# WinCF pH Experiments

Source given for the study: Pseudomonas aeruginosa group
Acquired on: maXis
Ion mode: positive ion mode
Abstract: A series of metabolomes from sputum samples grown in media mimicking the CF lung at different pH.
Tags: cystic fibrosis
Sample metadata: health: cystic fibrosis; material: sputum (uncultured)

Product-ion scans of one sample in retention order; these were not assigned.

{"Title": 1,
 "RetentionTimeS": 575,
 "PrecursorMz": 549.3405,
 "peak_mz": [137.0591, 185.0802, 225.0737, 377.3912, 437.2151, 489.3192, 491.3314, 546.3737, 547.3801, 549.3361],
 "int": [34, 36, 40, 49, 29, 59, 44, 55, 41, 100]}

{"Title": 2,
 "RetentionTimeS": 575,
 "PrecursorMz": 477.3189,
 "peak_mz": [123.0129, 124.9985, 125.0607, 125.0985, 153.0586, 185.0834, 365.1938, 366.1966, 430.3959, 477.3206],
 "int": [16, 15, 20, 15, 26, 16, 28, 17, 16, 100]}

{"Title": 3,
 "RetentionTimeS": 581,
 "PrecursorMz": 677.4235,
 "peak_mz": [184.0758, 223.0505, 313.2713, 335.1788, 509.1828, 565.2516, 617.3949, 618.4057, 621.3154, 677.4229],
 "int": [28, 17, 17, 22, 28, 24, 18, 18, 15, 100]}

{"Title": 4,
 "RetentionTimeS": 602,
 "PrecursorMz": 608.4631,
 "peak_mz": [217.1195, 235.1308, 248.1246, 258.1488, 276.1599, 322.1655, 336.1803, 434.2895, 494.3154, 606.4307],
 "int": [48, 32, 27, 61, 100, 57, 34, 74, 36, 45]}

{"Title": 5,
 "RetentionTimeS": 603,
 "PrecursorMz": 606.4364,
 "peak_mz": [189.1308, 217.1226, 235.1338, 258.1490, 276.1600, 322.1659, 336.1855, 364.1708, 434.2903, 606.4354],
 "int": [29, 48, 31, 46, 91, 100, 66, 20, 52, 60]}

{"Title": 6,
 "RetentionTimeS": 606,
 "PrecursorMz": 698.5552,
 "peak_mz": [181.0482, 184.0746, 191.0715, 209.0802, 253.0714, 254.0763, 309.1342, 327.1427, 339.2910, 638.4527],
 "int": [43, 88, 13, 28, 100, 24, 27, 17, 29, 13]}

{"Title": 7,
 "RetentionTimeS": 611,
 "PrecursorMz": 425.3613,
 "peak_mz": [81.0733, 86.0997, 94.8807, 137.1348, 165.0959, 184.0735, 217.1413, 236.0545, 324.3250, 425.3615],
 "int": [9, 8, 9, 8, 7, 10, 8, 9, 19, 100]}

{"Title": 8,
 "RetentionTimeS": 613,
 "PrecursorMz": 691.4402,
 "peak_mz": [184.0730, 233.0825, 251.0908, 252.0940, 269.1040, 325.1620, 631.4246, 688.4766, 689.4736, 691.4346],
 "int": [24, 17, 15, 24, 36, 16, 15, 22, 19, 100]}

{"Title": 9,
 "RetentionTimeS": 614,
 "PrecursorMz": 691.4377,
 "peak_mz": [118.0835, 233.0807, 251.0937, 269.1031, 326.1644, 459.2750, 580.3501, 688.4739, 689.4743, 691.4370],
 "int": [18, 18, 51, 26, 14, 16, 14, 30, 17, 100]}

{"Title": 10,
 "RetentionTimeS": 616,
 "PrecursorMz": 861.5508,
 "peak_mz": [415.1758, 416.1821, 471.2373, 472.2402, 473.2466, 527.3005, 528.2997, 564.2280, 581.2397, 619.2909],
 "int": [80, 32, 100, 25, 23, 88, 25, 24, 31, 30]}

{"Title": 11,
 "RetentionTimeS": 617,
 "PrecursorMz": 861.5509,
 "peak_mz": [184.0737, 415.1761, 416.1747, 471.2356, 472.2401, 527.3010, 528.3051, 581.2377, 637.3008, 675.3522],
 "int": [33, 100, 38, 76, 22, 48, 32, 25, 51, 25]}

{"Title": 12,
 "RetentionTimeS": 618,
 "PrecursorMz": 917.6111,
 "peak_mz": [415.1772, 471.2403, 527.3002, 528.3044, 581.2372, 582.2416, 637.3011, 693.3574, 731.4221, 732.4131],
 "int": [94, 91, 100, 70, 82, 39, 75, 31, 41, 36]}

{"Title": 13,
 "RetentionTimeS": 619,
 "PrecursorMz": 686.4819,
 "peak_mz": [184.0741, 205.0850, 213.0743, 233.0826, 251.0927, 252.0932, 269.1033, 270.1056, 308.1474, 325.1664],
 "int": [28, 33, 31, 30, 100, 33, 89, 34, 44, 58]}

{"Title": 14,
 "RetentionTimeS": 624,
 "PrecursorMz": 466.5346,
 "peak_mz": [85.0991, 159.0302, 187.1498, 213.0363, 242.2823, 254.2422, 254.2924, 267.2874, 433.4031, 466.5361],
 "int": [11, 11, 11, 15, 17, 11, 15, 10, 11, 100]}

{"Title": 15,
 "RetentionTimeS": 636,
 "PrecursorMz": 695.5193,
 "peak_mz": [246.1471, 253.0724, 256.1326, 274.1418, 292.1568, 302.1408, 320.1494, 321.1533, 376.2106, 394.2223],
 "int": [14, 33, 33, 21, 14, 27, 100, 29, 22, 16]}

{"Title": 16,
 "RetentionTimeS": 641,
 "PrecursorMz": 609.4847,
 "peak_mz": [90.0658, 95.0900, 124.9963, 138.0559, 184.0620, 204.1401, 210.0758, 266.1383, 276.1231, 277.1292],
 "int": [15, 14, 15, 16, 15, 92, 14, 22, 100, 30]}

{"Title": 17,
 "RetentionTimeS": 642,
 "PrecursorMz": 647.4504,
 "peak_mz": [154.1253, 179.1365, 209.0846, 241.1824, 264.2716, 319.0355, 423.1968, 530.4491, 535.3224, 647.4532],
 "int": [15, 18, 16, 19, 28, 19, 19, 14, 21, 100]}

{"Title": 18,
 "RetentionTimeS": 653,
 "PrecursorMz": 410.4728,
 "peak_mz": [95.0869, 137.0925, 187.2182, 240.2728, 244.1523, 247.2401, 265.2735, 281.1483, 312.3430, 410.4716],
 "int": [16, 12, 14, 12, 12, 13, 13, 13, 15, 100]}

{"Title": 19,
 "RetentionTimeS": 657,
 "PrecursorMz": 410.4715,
 "peak_mz": [107.0907, 144.1375, 184.0709, 185.8579, 197.0763, 213.1701, 242.2890, 252.8349, 293.2923, 410.4729],
 "int": [10, 7, 10, 7, 8, 9, 8, 8, 7, 100]}

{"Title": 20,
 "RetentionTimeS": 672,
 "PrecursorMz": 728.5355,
 "peak_mz": [184.0742, 207.1016, 261.0790, 279.0886, 297.0987, 337.2745, 353.1625, 409.2220, 585.5206, 586.5279],
 "int": [54, 25, 22, 100, 75, 64, 55, 28, 31, 24]}

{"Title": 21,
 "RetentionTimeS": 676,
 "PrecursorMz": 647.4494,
 "peak_mz": [190.1217, 286.1447, 287.1443, 304.1525, 350.1644, 423.2065, 434.2900, 490.3542, 535.3260, 647.4490],
 "int": [12, 19, 9, 8, 9, 9, 9, 13, 17, 100]}

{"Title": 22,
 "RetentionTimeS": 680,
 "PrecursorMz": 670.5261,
 "peak_mz": [181.0502, 207.0638, 211.0587, 213.0722, 235.0596, 253.0720, 309.1307, 383.2053, 667.4055, 668.4017],
 "int": [27, 22, 19, 24, 28, 100, 21, 18, 16, 27]}

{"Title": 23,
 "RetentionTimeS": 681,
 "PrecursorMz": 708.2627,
 "peak_mz": [184.0752, 294.1357, 521.4127, 651.2051, 667.2338, 668.2394, 669.2386, 670.2377, 705.5051, 708.2546],
 "int": [76, 12, 15, 21, 100, 38, 55, 16, 12, 22]}

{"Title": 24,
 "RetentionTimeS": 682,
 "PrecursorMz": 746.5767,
 "peak_mz": [164.0075, 184.0736, 251.0921, 269.0984, 270.1074, 342.3027, 361.2729, 605.5523, 606.5557, 744.5349],
 "int": [15, 100, 43, 16, 14, 16, 32, 70, 35, 40]}

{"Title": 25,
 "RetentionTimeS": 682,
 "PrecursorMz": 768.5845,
 "peak_mz": [117.0910, 119.0892, 156.0783, 177.0881, 184.0749, 185.0817, 227.1154, 251.0956, 550.4944, 768.5942],
 "int": [8, 9, 11, 9, 100, 9, 7, 7, 9, 9]}

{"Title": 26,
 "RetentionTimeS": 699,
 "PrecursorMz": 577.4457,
 "peak_mz": [153.1274, 254.2848, 268.2999, 282.3141, 284.2945, 446.3102, 491.2162, 536.5749, 537.5765, 577.4418],
 "int": [15, 24, 16, 23, 15, 15, 15, 25, 24, 100]}

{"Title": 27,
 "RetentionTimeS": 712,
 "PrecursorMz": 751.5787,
 "peak_mz": [184.0771, 256.1334, 292.1577, 302.1371, 320.1502, 321.1540, 338.1607, 339.2904, 362.2808, 748.5325],
 "int": [17, 22, 22, 29, 100, 48, 30, 20, 17, 35]}

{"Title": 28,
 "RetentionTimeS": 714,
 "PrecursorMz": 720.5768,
 "peak_mz": [120.9660, 164.0084, 165.1570, 184.0744, 185.0767, 361.2743, 560.5162, 679.4708, 716.5613, 720.5726],
 "int": [7, 11, 9, 100, 12, 9, 7, 9, 11, 7]}

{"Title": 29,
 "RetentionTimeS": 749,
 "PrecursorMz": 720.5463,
 "peak_mz": [101.0582, 164.0107, 184.0733, 185.0766, 226.1135, 292.2990, 361.2772, 523.4951, 718.5716, 720.5411],
 "int": [11, 11, 100, 24, 10, 10, 12, 11, 17, 12]}

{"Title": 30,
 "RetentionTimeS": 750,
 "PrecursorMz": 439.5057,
 "peak_mz": [101.0721, 107.0556, 126.1256, 141.1272, 180.1863, 189.0146, 213.2367, 214.2539, 437.2387, 439.5054],
 "int": [23, 23, 24, 24, 24, 24, 30, 33, 23, 100]}

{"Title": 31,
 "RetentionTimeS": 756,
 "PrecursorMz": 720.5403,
 "peak_mz": [125.1385, 184.0731, 359.2542, 361.2699, 407.3989, 452.2999, 496.2863, 548.4061, 608.4041, 720.5389],
 "int": [10, 100, 16, 10, 10, 11, 11, 14, 25, 35]}

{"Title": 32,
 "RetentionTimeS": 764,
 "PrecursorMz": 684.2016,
 "peak_mz": [239.0546, 313.1218, 355.0682, 356.0691, 359.0284, 361.0265, 429.0902, 430.0901, 431.0876, 684.2079],
 "int": [29, 32, 34, 33, 37, 26, 100, 61, 27, 33]}

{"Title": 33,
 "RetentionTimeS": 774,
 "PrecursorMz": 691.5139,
 "peak_mz": [152.0789, 170.0699, 181.0946, 184.0748, 209.1146, 269.2409, 465.2278, 577.3615, 689.4954, 691.5133],
 "int": [10, 8, 8, 100, 8, 8, 8, 11, 51, 52]}

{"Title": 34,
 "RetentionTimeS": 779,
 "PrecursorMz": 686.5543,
 "peak_mz": [79.9442, 169.0513, 184.0759, 195.0647, 197.0837, 221.0420, 223.0618, 241.0738, 242.0754, 297.1335],
 "int": [16, 21, 100, 18, 23, 36, 23, 99, 17, 37]}

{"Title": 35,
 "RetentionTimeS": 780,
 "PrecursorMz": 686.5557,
 "peak_mz": [169.0491, 180.0729, 184.0727, 195.0679, 197.0795, 221.0436, 241.0706, 309.2721, 465.2464, 577.3641],
 "int": [21, 16, 100, 16, 18, 21, 92, 17, 20, 18]}

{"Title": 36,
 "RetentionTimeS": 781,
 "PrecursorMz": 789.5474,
 "peak_mz": [184.0743, 227.2010, 279.0845, 297.0947, 605.5537, 677.4147, 729.5182, 730.5353, 787.5870, 789.5447],
 "int": [21, 10, 17, 9, 9, 13, 9, 11, 14, 100]}

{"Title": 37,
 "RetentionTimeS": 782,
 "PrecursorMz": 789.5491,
 "peak_mz": [184.0741, 185.0785, 279.0845, 297.0976, 353.1579, 605.5440, 606.5524, 677.4222, 786.5873, 789.5502],
 "int": [33, 7, 8, 6, 8, 17, 10, 11, 13, 100]}

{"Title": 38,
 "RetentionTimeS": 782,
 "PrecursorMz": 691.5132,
 "peak_mz": [94.9253, 184.0749, 185.0777, 241.0682, 242.0835, 577.3729, 579.3892, 580.3948, 689.4946, 691.5106],
 "int": [6, 100, 12, 9, 7, 7, 9, 5, 30, 41]}
